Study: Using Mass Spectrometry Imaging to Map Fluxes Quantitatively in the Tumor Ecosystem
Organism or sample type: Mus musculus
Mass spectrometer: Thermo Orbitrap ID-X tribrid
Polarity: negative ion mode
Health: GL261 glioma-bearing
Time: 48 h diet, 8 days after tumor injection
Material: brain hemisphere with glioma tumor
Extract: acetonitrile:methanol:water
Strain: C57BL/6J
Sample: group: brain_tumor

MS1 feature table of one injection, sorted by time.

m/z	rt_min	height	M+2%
432.815	13.46	9.3e3	-
94.993	13.46	5.8e3	-
288.896	13.46	5.3e3	-
340.858	13.46	3.7e3	-
266.914	13.46	3.2e3	-
380.851	13.46	3.1e3	-
246.904	13.46	2.6e3	-
138.941	13.50	3.9e4	-
260.880	13.50	2.5e4	-
236.861	13.50	1.8e4	-
326.851	13.50	1.5e4	-
180.952	13.50	1.1e4	-
100.965	13.50	1.0e4	-
92.022	13.50	8.0e3	-
158.970	13.50	7.2e3	-
234.895	13.50	5.7e3	-
382.818	13.50	5.5e3	-
166.936	13.50	5.4e3	-
296.895	13.50	3.9e3	-
304.869	13.50	3.8e3	-
262.878	13.50	3.7e3	-
118.964	13.50	2.7e3	-
356.833	13.50	2.6e3	-
148.040	13.50	2.5e3	-
140.940	13.50	2.2e3	-
200.942	13.50	2.1e3	-
412.799	13.50	2.0e3	-
127.015	13.50	1.9e3	-
93.001	13.53	3.8e4	-
154.915	13.53	1.4e4	-
342.825	13.53	1.2e4	-
194.908	13.53	1.0e4	-
126.905	13.53	1.0e4	-
320.843	13.53	5.0e3	-
464.764	13.53	4.4e3	-
244.932	13.53	4.3e3	-
398.792	13.53	4.2e3	-
282.888	13.53	4.0e3	-
420.799	13.53	3.4e3	-
480.737	13.53	3.4e3	-
